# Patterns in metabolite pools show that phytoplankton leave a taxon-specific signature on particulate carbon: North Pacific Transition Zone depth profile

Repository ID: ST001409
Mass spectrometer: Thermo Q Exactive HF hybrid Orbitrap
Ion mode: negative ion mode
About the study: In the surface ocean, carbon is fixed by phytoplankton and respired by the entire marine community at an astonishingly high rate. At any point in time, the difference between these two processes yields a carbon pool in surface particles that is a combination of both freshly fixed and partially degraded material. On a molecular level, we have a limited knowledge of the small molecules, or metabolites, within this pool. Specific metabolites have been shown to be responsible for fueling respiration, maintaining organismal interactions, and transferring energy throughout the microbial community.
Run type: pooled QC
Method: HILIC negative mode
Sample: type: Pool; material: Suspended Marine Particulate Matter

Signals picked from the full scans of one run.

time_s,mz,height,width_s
590,60.983,5.6e5,15
591,131.889,6.3e5,19
591,132.886,2.2e6,13
592,78.918,1.8e6,6
600,92.927,7.7e5,71
601,78.918,1.5e6,11
601,60.008,8.8e5,6
601,152.995,7.8e5,9
601,131.889,6.2e5,23
610,78.918,1.2e6,27
612,98.966,1.5e7,68
612,106.040,1.6e6,6
613,61.987,1.3e6,8
616,155.001,4.2e6,12
618,96.969,4.0e7,68
620,246.058,3.7e6,19
620,244.083,1.3e6,10
620,196.065,9.1e5,18
622,74.939,8.9e5,14
625,289.070,7.5e5,9
629,110.925,1.1e6,56
637,112.922,8.6e5,57
638,78.918,6.5e5,6
638,131.889,6.1e5,29
643,123.901,6.6e5,22
652,195.976,3.4e6,27
652,197.973,1.7e6,28
652,301.983,8.4e5,30
652,303.980,7.1e5,30
652,354.987,6.1e5,21
653,193.979,2.7e6,28
653,329.484,8.8e5,21
653,328.485,7.2e5,21
653,356.984,6.9e5,22
653,462.991,6.7e5,31
654,330.482,7.4e5,22
654,355.985,6.5e5,20
655,142.972,3.8e6,26
655,87.972,3.3e6,22
655,89.969,2.3e6,23
655,125.945,8.6e5,27
657,130.888,1.7e7,16
657,128.891,1.5e7,16
657,72.942,1.4e7,27
657,134.883,1.1e6,15
657,123.948,9.0e5,27
657,144.869,6.1e5,14
657,146.866,6.0e5,14
657,106.922,5.9e5,26
658,70.945,1.7e7,25
658,140.975,3.9e6,26
658,74.939,2.9e6,26
658,144.969,1.3e6,23
660,108.919,5.9e5,25
664,248.980,6.6e5,29
666,61.987,1.8e6,52
666,110.925,2.4e6,5
666,92.927,5.6e5,10
668,96.969,7.0e7,88
668,132.867,3.4e6,21
668,134.864,2.6e6,16
669,92.959,1.1e6,68
669,136.862,1.0e6,16
671,60.983,5.5e5,11
672,60.967,7.4e5,13
678,123.901,1.4e6,12
679,78.918,1.2e6,155
679,90.970,5.8e5,38
680,80.916,1.4e6,107
681,134.894,8.6e5,10
683,169.833,1.2e6,45
683,167.836,9.6e5,44
683,171.831,6.1e5,46
685,124.007,5.7e6,17
685,61.987,1.9e6,211
686,106.040,2.1e6,5
686,107.035,6.6e5,5
688,248.974,1.1e7,210
689,60.983,6.8e5,18
693,166.054,1.4e6,206
700,389.127,2.5e6,8
700,391.124,7.9e5,8
700,145.061,5.8e5,9
702,353.150,2.2e6,11
702,60.967,9.3e5,7
703,94.980,1.1e6,162
704,123.901,1.5e6,58
709,106.040,1.4e6,5
710,60.983,7.4e5,7
718,74.993,1.9e6,57
719,132.867,1.4e6,93
720,60.983,8.1e5,7
730,106.040,2.1e6,4
730,61.001,9.1e5,78
730,107.035,8.3e5,4
735,60.967,6.9e5,4
735,61.001,6.6e5,11
737,60.983,8.9e5,10
740,165.019,9.7e5,11
741,351.042,1.6e6,12
741,123.901,1.5e6,12
745,83.024,5.4e5,8
746,107.035,7.8e5,9
748,60.983,9.8e5,20
749,106.040,2.7e6,7
749,132.056,7.3e5,7
750,115.003,7.9e5,9
751,389.127,1.2e6,9
752,353.150,2.5e6,10
753,317.055,1.9e6,7
753,123.901,1.6e6,15
754,146.045,3.5e6,7
763,74.993,2.5e6,74
766,106.040,2.2e6,6
766,107.035,6.3e5,6
767,60.983,9.6e5,8
768,109.040,6.1e5,11
770,60.983,7.9e5,5
771,132.029,8.3e5,8
773,123.901,1.6e6,17
777,106.040,1.8e6,14
777,60.982,6.2e5,4
778,80.916,1.3e6,62
780,60.983,8.8e5,9
791,61.017,7.3e5,13
793,60.983,1.0e6,13
798,121.044,7.6e6,7
798,117.018,1.0e6,9
804,60.967,8.3e5,10
804,61.017,6.4e5,14
806,60.870,5.5e5,18
811,60.983,9.3e5,4
811,114.935,9.1e5,175
811,171.016,5.7e5,8
813,83.024,8.0e5,8
816,60.983,8.9e5,6
819,61.002,7.6e5,6
820,107.035,8.7e5,7
832,60.983,9.3e5,12
833,132.867,6.9e5,46
834,123.901,1.8e6,70
834,132.984,6.7e5,90
835,125.899,7.7e5,208
836,165.019,7.5e5,10
838,60.870,5.8e5,4
840,74.993,2.5e6,55
843,133.013,2.0e6,7
844,60.983,1.0e6,5
845,107.035,9.6e5,5
845,83.024,5.9e5,13
846,60.870,6.3e5,14
851,62.996,6.4e6,230
853,114.935,9.4e5,28
854,60.983,9.6e5,13
855,61.001,1.1e6,90
857,74.993,2.7e6,22
858,106.040,3.2e6,6
858,107.035,1.1e6,4
858,132.056,8.6e5,4
858,109.040,7.7e5,14
865,92.959,6.2e5,36
866,90.970,9.2e5,170
866,132.984,6.6e5,31
868,94.980,7.4e5,44
872,346.873,8.1e5,192
872,348.870,7.0e5,99
874,60.983,9.0e5,12
875,123.901,2.1e6,77
875,171.991,1.2e6,4
877,60.870,5.6e5,12
878,97.205,1.9e6,18
878,96.714,1.7e6,5
878,140.977,1.2e6,6
878,100.959,7.6e5,20
878,95.983,7.0e5,6
878,735.846,5.4e5,20
878,292.896,7.6e6,22
878,195.927,4.9e6,29
878,176.916,3.7e6,31
878,505.857,1.7e6,21
878,412.832,1.5e6,36
878,198.919,7.7e5,27
878,81.952,7.0e5,8
878,198.927,6.7e5,15
879,96.959,1.9e9,31
879,194.927,3.1e8,30
879,97.958,1.5e7,29
879,390.863,1.8e6,18
879,407.890,1.1e6,15
879,60.983,1.0e6,21
879,84.008,8.2e5,22
880,314.865,1.2e7,38
880,330.843,1.7e6,23
880,95.951,8.5e5,24
881,79.956,7.2e6,25
881,111.946,1.0e6,17
881,97.010,9.9e5,7
881,96.888,7.9e5,22
881,97.047,5.9e5,20
882,227.561,6.1e5,12
